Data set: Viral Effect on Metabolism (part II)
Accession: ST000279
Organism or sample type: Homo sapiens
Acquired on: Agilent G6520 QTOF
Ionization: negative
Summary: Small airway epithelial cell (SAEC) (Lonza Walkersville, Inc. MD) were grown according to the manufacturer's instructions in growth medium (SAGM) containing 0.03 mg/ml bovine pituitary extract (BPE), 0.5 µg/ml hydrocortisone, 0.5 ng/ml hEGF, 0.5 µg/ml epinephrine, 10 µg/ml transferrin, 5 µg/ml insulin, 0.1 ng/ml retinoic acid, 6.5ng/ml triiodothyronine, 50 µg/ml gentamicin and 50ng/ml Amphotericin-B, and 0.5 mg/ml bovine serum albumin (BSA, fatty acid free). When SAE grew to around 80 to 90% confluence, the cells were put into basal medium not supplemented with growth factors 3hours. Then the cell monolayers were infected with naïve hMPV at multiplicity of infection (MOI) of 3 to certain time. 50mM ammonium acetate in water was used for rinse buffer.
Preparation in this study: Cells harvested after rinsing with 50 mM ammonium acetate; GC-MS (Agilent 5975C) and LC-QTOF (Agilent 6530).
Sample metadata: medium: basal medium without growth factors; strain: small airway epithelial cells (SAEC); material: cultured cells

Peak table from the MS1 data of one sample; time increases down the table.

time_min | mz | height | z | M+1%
1.74 | 799.486 | 2.4e3 | - | -
1.74 | 651.401 | 2.3e3 | - | -
1.74 | 429.261 | 2.2e3 | - | -
1.74 | 626.387 | 2.2e3 | - | -
1.74 | 775.446 | 2.2e3 | - | -
1.74 | 566.325 | 2.0e3 | - | -
1.74 | 506.298 | 1.9e3 | - | -
1.74 | 809.452 | 1.9e3 | - | -
1.74 | 729.433 | 1.9e3 | - | -
1.74 | 634.385 | 1.9e3 | - | -
1.74 | 455.267 | 1.9e3 | - | -
1.74 | 655.393 | 1.8e3 | - | -
1.74 | 452.249 | 1.7e3 | - | -
1.74 | 653.372 | 1.6e3 | - | -
1.76 | 474.272 | 4.8e3 | - | -
1.76 | 502.261 | 4.8e3 | - | -
1.76 | 391.243 | 4.7e3 | - | -
1.76 | 361.193 | 4.1e3 | - | -
1.76 | 404.235 | 4.0e3 | - | -
1.76 | 318.150 | 3.9e3 | 1 | 30
1.76 | 377.196 | 3.6e3 | - | -
1.76 | 262.078 | 3.5e3 | - | -
1.76 | 543.300 | 3.4e3 | - | -
1.76 | 539.309 | 2.9e3 | - | -
1.76 | 486.260 | 2.9e3 | - | -
1.76 | 538.324 | 2.9e3 | - | -
1.76 | 289.118 | 2.9e3 | - | -
1.76 | 589.363 | 2.5e3 | - | -
1.76 | 369.108 | 2.5e3 | - | -
1.76 | 521.301 | 2.4e3 | - | -
1.76 | 736.512 | 2.4e3 | - | -
1.76 | 428.264 | 2.3e3 | - | -
1.76 | 389.217 | 2.3e3 | - | -
1.76 | 783.456 | 2.2e3 | - | -
1.76 | 604.343 | 2.2e3 | - | -
1.76 | 544.303 | 2.1e3 | - | -
1.76 | 527.288 | 2.1e3 | - | -
1.76 | 366.149 | 1.9e3 | - | -
1.76 | 454.250 | 1.9e3 | - | -
1.76 | 737.486 | 1.9e3 | - | -
1.76 | 533.291 | 1.8e3 | - | -
1.76 | 507.304 | 1.8e3 | - | -
1.76 | 510.292 | 1.8e3 | - | -
1.76 | 648.359 | 1.7e3 | - | -
1.76 | 646.352 | 1.7e3 | - | -
1.76 | 652.392 | 1.7e3 | - | -
1.76 | 567.316 | 1.6e3 | - | -
1.76 | 560.310 | 1.6e3 | - | -
1.77 | 494.293 | 4.6e3 | - | -
1.77 | 446.273 | 4.6e3 | - | -
1.77 | 502.255 | 4.5e3 | - | -
1.77 | 661.372 | 4.5e3 | - | -
1.77 | 192.072 | 4.0e3 | - | -
1.77 | 194.060 | 3.3e3 | - | -
1.77 | 430.251 | 3.2e3 | - | -
1.77 | 662.378 | 3.1e3 | - | -
1.77 | 388.142 | 3.0e3 | - | -
1.77 | 419.248 | 2.9e3 | - | -
1.77 | 498.269 | 2.8e3 | - | -
1.77 | 545.303 | 2.7e3 | - | -
1.77 | 392.244 | 2.7e3 | - | -
1.77 | 664.363 | 2.7e3 | - | -
1.77 | 248.059 | 2.5e3 | - | -
1.77 | 563.352 | 2.5e3 | - | -
1.77 | 397.145 | 2.4e3 | - | -
1.77 | 306.154 | 2.4e3 | - | -
1.77 | 618.348 | 2.3e3 | - | -
1.77 | 689.381 | 2.2e3 | - | -
1.77 | 496.273 | 2.2e3 | - | -
1.77 | 688.389 | 2.1e3 | - | -
1.77 | 528.289 | 2.1e3 | - | -
1.77 | 468.261 | 2.0e3 | - | -
1.77 | 483.287 | 2.0e3 | - | -
1.77 | 287.049 | 1.9e3 | - | -
1.77 | 547.303 | 1.9e3 | - | -
1.77 | 575.307 | 1.8e3 | - | -
1.77 | 690.387 | 1.8e3 | - | -
1.77 | 337.219 | 1.7e3 | - | -
1.77 | 681.374 | 1.7e3 | - | -
1.77 | 525.301 | 1.7e3 | - | -
1.77 | 400.237 | 1.6e3 | - | -
1.77 | 178.049 | 1.6e3 | - | -
1.77 | 520.307 | 1.6e3 | - | -
1.77 | 415.168 | 1.5e3 | - | -
1.79 | 351.097 | 5.0e3 | 1 | 33
1.79 | 635.362 | 4.9e3 | 1 | 57
1.79 | 488.284 | 4.2e3 | - | -
1.79 | 261.130 | 3.6e3 | - | -
1.79 | 583.356 | 3.5e3 | - | -
1.79 | 495.284 | 3.5e3 | - | -
1.79 | 406.250 | 3.3e3 | - | -
1.79 | 339.035 | 3.3e3 | - | -
1.79 | 556.323 | 3.3e3 | - | -
1.79 | 444.257 | 2.8e3 | - | -
1.79 | 574.314 | 2.7e3 | - | -
1.79 | 269.048 | 2.7e3 | - | -
1.79 | 505.281 | 2.7e3 | - | -
1.79 | 456.263 | 2.7e3 | - | -
1.79 | 557.318 | 2.5e3 | - | -
1.79 | 254.025 | 2.4e3 | - | -
1.79 | 234.054 | 2.3e3 | - | -
1.79 | 555.312 | 2.2e3 | - | -
1.79 | 542.307 | 2.1e3 | - | -
1.79 | 405.223 | 2.0e3 | - | -
1.79 | 195.044 | 2.0e3 | - | -
1.79 | 373.225 | 1.9e3 | - | -
1.79 | 532.308 | 1.9e3 | - | -
1.79 | 375.200 | 1.8e3 | - | -
1.79 | 611.350 | 1.8e3 | - | -
1.79 | 145.036 | 1.6e3 | - | -
1.81 | 446.268 | 4.8e3 | - | -
1.81 | 514.300 | 4.3e3 | - | -
1.81 | 471.272 | 4.1e3 | - | -
1.81 | 287.225 | 3.9e3 | - | -
1.81 | 603.350 | 3.9e3 | - | -
1.81 | 497.280 | 3.7e3 | - | -
1.81 | 499.290 | 3.4e3 | - | -
1.81 | 325.025 | 3.4e3 | - | -
1.81 | 457.285 | 3.2e3 | - | -
1.81 | 516.301 | 3.2e3 | - | -
1.81 | 501.285 | 3.0e3 | - | -
1.81 | 540.316 | 2.8e3 | - | -
1.81 | 500.272 | 2.8e3 | - | -
1.81 | 665.354 | 2.8e3 | - | -
1.81 | 537.329 | 2.8e3 | - | -
1.81 | 458.272 | 2.7e3 | - | -
1.81 | 345.093 | 2.7e3 | - | -
1.81 | 485.281 | 2.6e3 | - | -
1.81 | 469.268 | 2.5e3 | - | -
1.81 | 518.303 | 2.4e3 | - | -
1.81 | 235.113 | 2.0e3 | - | -
1.81 | 176.932 | 2.0e3 | - | -
1.81 | 305.162 | 1.8e3 | - | -
1.81 | 546.308 | 1.7e3 | - | -
1.81 | 393.208 | 1.7e3 | - | -
1.81 | 605.337 | 1.6e3 | - | -
1.82 | 503.287 | 4.4e3 | - | -
1.82 | 529.291 | 4.1e3 | - | -
1.82 | 204.915 | 4.0e3 | - | -
1.82 | 180.996 | 3.7e3 | - | -
1.82 | 274.056 | 3.6e3 | - | -
1.82 | 531.292 | 3.1e3 | - | -
1.82 | 132.998 | 3.0e3 | - | -
1.82 | 217.007 | 3.0e3 | - | -
1.82 | 502.348 | 2.8e3 | - | -
1.82 | 359.204 | 2.5e3 | - | -
1.82 | 491.289 | 2.5e3 | - | -
1.82 | 301.235 | 2.4e3 | - | -
1.82 | 323.203 | 2.1e3 | - | -
1.82 | 639.356 | 1.8e3 | - | -
1.82 | 382.204 | 1.6e3 | - | -
1.84 | 517.289 | 5.0e3 | - | -
1.84 | 138.944 | 3.6e3 | - | -
1.84 | 297.207 | 3.1e3 | - | -
1.84 | 156.955 | 2.7e3 | - | -
1.84 | 325.195 | 2.6e3 | - | -
1.84 | 381.188 | 2.5e3 | - | -
1.84 | 351.225 | 2.1e3 | - | -
1.84 | 316.119 | 2.0e3 | - | -
1.84 | 132.937 | 1.9e3 | - | -
1.84 | 228.934 | 1.8e3 | - | -
1.84 | 357.220 | 1.6e3 | - | -
1.84 | 237.096 | 1.6e3 | - | -
1.86 | 794.550 | 3.7e3 | - | -
1.86 | 318.263 | 3.0e3 | - | -
1.86 | 767.525 | 2.2e3 | - | -
1.86 | 254.961 | 2.1e3 | - | -
1.86 | 826.535 | 1.6e3 | - | -
1.87 | 734.533 | 5.1e3 | 1 | 63
1.87 | 699.524 | 3.0e3 | - | -
1.87 | 780.573 | 2.5e3 | - | -
1.87 | 738.514 | 2.2e3 | - | -
1.87 | 570.471 | 2.1e3 | - | -
1.87 | 259.226 | 1.9e3 | - | -
1.87 | 682.588 | 1.9e3 | - | -
1.87 | 232.925 | 1.7e3 | - | -
1.89 | 364.237 | 2.0e3 | - | -
1.91 | 365.227 | 4.4e3 | 1 | 27
1.91 | 445.290 | 3.3e3 | - | -
1.91 | 624.409 | 3.0e3 | - | -
1.91 | 405.317 | 1.8e3 | - | -
1.91 | 684.594 | 1.7e3 | - | -
1.91 | 493.310 | 1.6e3 | - | -
1.92 | 534.488 | 5.1e3 | 1 | 41
1.92 | 511.320 | 4.9e3 | - | -
1.92 | 476.336 | 4.8e3 | - | -
1.92 | 273.243 | 3.0e3 | - | -
1.92 | 599.528 | 2.7e3 | - | -
1.92 | 60.995 | 2.3e3 | - | -
1.92 | 752.541 | 1.9e3 | - | -
1.92 | 554.345 | 1.8e3 | - | -
1.92 | 760.552 | 1.7e3 | - | -
1.92 | 512.312 | 1.7e3 | - | -
1.92 | 620.596 | 1.6e3 | - | -
1.94 | 842.589 | 3.9e3 | 1 | 52
1.94 | 149.012 | 3.1e3 | - | -
1.94 | 273.240 | 3.0e3 | - | -
1.94 | 644.596 | 2.6e3 | 1 | 53
1.94 | 510.487 | 2.5e3 | 1 | 52
1.94 | 759.566 | 2.4e3 | - | -
1.94 | 168.967 | 1.6e3 | - | -
1.94 | 700.535 | 1.6e3 | - | -
1.96 | 806.589 | 4.8e3 | 1 | 47
1.96 | 648.627 | 3.9e3 | 1 | 40
1.96 | 802.586 | 3.6e3 | 1 | 50
1.96 | 503.161 | 3.4e3 | - | -
1.96 | 369.275 | 3.2e3 | - | -
1.96 | 490.878 | 3.0e3 | - | -
1.96 | 814.557 | 2.9e3 | 1 | 70
1.96 | 375.307 | 2.7e3 | - | -
1.96 | 492.873 | 2.5e3 | - | -
1.96 | 318.904 | 2.3e3 | - | -
1.96 | 297.048 | 2.3e3 | - | -
1.96 | 830.606 | 2.1e3 | - | -
1.96 | 446.287 | 1.9e3 | - | -
1.96 | 774.554 | 1.8e3 | - | -
1.96 | 387.307 | 1.7e3 | - | -
1.96 | 828.584 | 1.6e3 | - | -
1.96 | 803.583 | 1.6e3 | - | -
1.97 | 166.048 | 3.5e3 | - | -
1.97 | 508.472 | 3.2e3 | 1 | 44
1.97 | 242.178 | 3.2e3 | - | -
1.97 | 594.509 | 2.2e3 | 1 | 49
1.97 | 91.023 | 2.2e3 | - | -
1.97 | 616.469 | 2.2e3 | - | -
1.97 | 432.867 | 2.1e3 | - | -
1.97 | 708.645 | 2.1e3 | - | -
1.97 | 224.031 | 2.1e3 | - | -
1.97 | 399.311 | 2.0e3 | - | -
1.97 | 653.532 | 2.0e3 | - | -
1.97 | 697.482 | 1.7e3 | - | -
1.97 | 241.065 | 1.6e3 | - | -
1.99 | 186.974 | 4.4e3 | - | -
1.99 | 447.282 | 3.9e3 | - | -
1.99 | 373.294 | 3.5e3 | - | -
1.99 | 240.062 | 2.8e3 | - | -
1.99 | 461.047 | 2.4e3 | - | -
1.99 | 383.069 | 2.2e3 | - | -
1.99 | 832.599 | 1.9e3 | - | -
1.99 | 679.554 | 1.7e3 | - | -
1.99 | 241.059 | 1.7e3 | - | -
1.99 | 403.339 | 1.6e3 | - | -
2.01 | 343.321 | 4.5e3 | - | -
2.01 | 430.869 | 4.2e3 | - | -
2.01 | 426.876 | 2.4e3 | - | -
2.01 | 625.500 | 2.1e3 | - | -
2.01 | 217.026 | 2.0e3 | - | -
2.01 | 488.887 | 2.0e3 | - | -
2.01 | 1001.581 | 1.6e3 | - | -
2.02 | 1069.305 | 2.6e3 | 1 | 43
2.02 | 407.055 | 2.4e3 | - | -
2.02 | 385.162 | 2.4e3 | - | -
2.02 | 671.464 | 2.1e3 | - | -
2.02 | 834.590 | 1.9e3 | - | -
2.02 | 316.907 | 1.6e3 | - | -
2.04 | 741.183 | 3.9e3 | 1 | 34
2.06 | 123.012 | 4.7e3 | - | -
2.06 | 743.169 | 4.4e3 | 1 | 37
2.06 | 706.632 | 3.5e3 | - | -
2.06 | 380.080 | 3.4e3 | - | -
2.06 | 472.179 | 2.4e3 | - | -
2.06 | 383.064 | 1.7e3 | - | -
2.06 | 388.814 | 1.6e3 | - | -
2.06 | 344.167 | 1.6e3 | - | -
2.06 | 368.110 | 1.6e3 | - | -
2.07 | 529.159 | 2.0e3 | - | -
2.09 | 543.154 | 3.9e3 | - | -
2.09 | 521.172 | 3.5e3 | 1 | 28
2.09 | 439.076 | 3.2e3 | - | -
2.09 | 599.512 | 2.8e3 | 1 | 38
2.09 | 403.134 | 2.5e3 | - | -
2.09 | 686.234 | 1.8e3 | - | -
2.11 | 439.080 | 3.3e3 | - | -
2.11 | 71.015 | 3.2e3 | - | -
2.11 | 299.117 | 3.1e3 | - | -
2.11 | 352.856 | 1.8e3 | - | -
2.11 | 709.630 | 1.6e3 | - | -
2.12 | 749.170 | 2.7e3 | - | -
2.12 | 171.026 | 1.8e3 | - | -
2.14 | 483.132 | 2.4e3 | - | -
2.14 | 431.075 | 1.7e3 | - | -
2.14 | 115.041 | 1.7e3 | - | -
2.14 | 354.853 | 1.6e3 | - | -
2.14 | 153.017 | 1.6e3 | - | -
2.16 | 148.041 | 2.8e3 | - | -
2.16 | 607.375 | 2.7e3 | - | -
2.16 | 133.065 | 2.4e3 | - | -
2.16 | 421.049 | 1.9e3 | - | -
2.16 | 481.206 | 1.6e3 | - | -
2.17 | 180.062 | 1.7e3 | - | -
2.19 | 326.111 | 2.2e3 | - | -
2.19 | 135.046 | 1.8e3 | - | -
2.21 | 301.201 | 2.4e3 | - | -
2.21 | 243.183 | 2.4e3 | - | -
2.21 | 386.817 | 2.2e3 | - | -
2.21 | 212.074 | 2.0e3 | - | -
2.21 | 388.816 | 1.8e3 | - | -
2.21 | 205.054 | 1.6e3 | - | -
2.21 | 381.367 | 1.6e3 | - | -
2.22 | 165.980 | 5.1e3 | - | -
2.22 | 242.217 | 2.7e3 | - | -
2.24 | 239.201 | 3.8e3 | - | -
2.24 | 185.152 | 3.0e3 | - | -
2.24 | 213.184 | 2.7e3 | - | -
2.24 | 365.257 | 2.3e3 | - | -
2.24 | 187.131 | 2.3e3 | - | -
2.24 | 129.091 | 1.9e3 | - | -
2.24 | 129.053 | 1.6e3 | - | -
2.26 | 405.114 | 3.7e3 | - | -
2.26 | 213.180 | 3.5e3 | - | -
2.26 | 173.115 | 2.3e3 | - | -
2.26 | 309.274 | 2.2e3 | - | -
2.26 | 201.111 | 2.2e3 | - | -
2.26 | 381.373 | 2.0e3 | - | -
2.26 | 163.061 | 2.0e3 | - | -
2.26 | 367.277 | 1.7e3 | - | -
2.27 | 323.106 | 5.0e3 | - | -
2.27 | 299.255 | 4.2e3 | - | -
2.27 | 365.110 | 3.4e3 | - | -
2.27 | 319.150 | 2.5e3 | - | -
2.27 | 289.084 | 2.4e3 | - | -
2.27 | 603.174 | 2.2e3 | - | -
2.27 | 352.205 | 2.0e3 | - | -
2.27 | 272.225 | 2.0e3 | - | -
2.27 | 276.073 | 1.9e3 | - | -
2.27 | 599.302 | 1.7e3 | - | -
2.27 | 525.151 | 1.6e3 | - | -
2.27 | 395.250 | 1.6e3 | - | -
2.29 | 275.167 | 4.6e3 | - | -
2.29 | 523.183 | 3.7e3 | 1 | 39
2.29 | 184.018 | 3.6e3 | - | -
2.29 | 303.199 | 3.5e3 | - | -
2.29 | 187.097 | 2.9e3 | - | -
2.29 | 1034.991 | 2.8e3 | - | -
2.29 | 349.235 | 2.8e3 | - | -
2.29 | 199.042 | 2.7e3 | - | -
2.29 | 324.199 | 2.3e3 | - | -
2.29 | 531.299 | 2.3e3 | - | -
2.29 | 250.145 | 2.1e3 | - | -
2.29 | 345.151 | 2.0e3 | - | -
2.29 | 969.002 | 2.0e3 | - | -
2.29 | 510.175 | 1.6e3 | - | -
2.31 | 667.297 | 4.6e3 | 1 | 40
2.31 | 143.050 | 4.5e3 | - | -
2.31 | 581.315 | 4.3e3 | - | -
2.31 | 579.199 | 4.2e3 | - | -
2.31 | 663.327 | 4.0e3 | 1 | 34
2.31 | 567.176 | 3.7e3 | - | -
2.31 | 629.246 | 3.7e3 | - | -
2.31 | 303.202 | 3.5e3 | - | -
2.31 | 128.035 | 3.4e3 | - | -
2.31 | 375.192 | 3.4e3 | - | -
2.31 | 537.197 | 3.1e3 | - | -
2.31 | 639.271 | 3.1e3 | 1 | 37
2.31 | 257.220 | 3.0e3 | - | -
2.31 | 381.232 | 2.8e3 | - | -
2.31 | 359.161 | 2.6e3 | - | -
2.31 | 234.038 | 2.6e3 | - | -
2.31 | 431.141 | 2.5e3 | - | -
2.31 | 335.190 | 2.5e3 | - | -
2.31 | 367.355 | 2.4e3 | - | -
2.31 | 205.082 | 2.1e3 | - | -
2.31 | 463.180 | 2.0e3 | - | -
2.31 | 589.162 | 1.9e3 | - | -
2.31 | 156.995 | 1.9e3 | - | -
2.31 | 383.123 | 1.8e3 | - | -
2.31 | 220.021 | 1.7e3 | - | -
2.32 | 591.175 | 4.7e3 | 1 | 36
2.32 | 116.928 | 4.1e3 | - | -
2.32 | 280.985 | 2.4e3 | - | -
2.32 | 116.960 | 2.3e3 | - | -
2.32 | 181.001 | 1.9e3 | - | -
2.32 | 465.301 | 1.9e3 | - | -
2.32 | 230.993 | 1.8e3 | - | -
2.32 | 117.016 | 1.6e3 | - | -
2.32 | 395.154 | 1.6e3 | - | -
2.32 | 657.277 | 1.6e3 | - | -
2.34 | 137.027 | 3.7e3 | - | -
2.34 | 173.080 | 2.6e3 | - | -
2.34 | 882.997 | 2.6e3 | - | -
2.34 | 145.052 | 2.0e3 | - | -
2.34 | 727.993 | 1.8e3 | - | -
2.34 | 715.972 | 1.8e3 | - | -
2.36 | 699.513 | 3.4e3 | - | -
2.36 | 830.596 | 3.3e3 | 1 | 68
2.36 | 768.524 | 2.8e3 | - | -
2.36 | 1015.984 | 2.7e3 | - | -
2.36 | 115.076 | 2.5e3 | - | -
2.36 | 867.003 | 1.9e3 | - | -
2.36 | 996.693 | 1.6e3 | - | -
2.37 | 698.551 | 4.8e3 | - | -
2.37 | 767.531 | 4.6e3 | - | -
2.37 | 616.468 | 4.4e3 | - | -
2.37 | 737.532 | 4.1e3 | - | -
2.37 | 736.527 | 3.8e3 | - | -
2.37 | 814.559 | 3.2e3 | 1 | 60
2.37 | 739.529 | 3.0e3 | - | -
2.37 | 738.518 | 2.9e3 | - | -
2.37 | 671.466 | 2.7e3 | - | -
2.37 | 618.483 | 2.3e3 | - | -
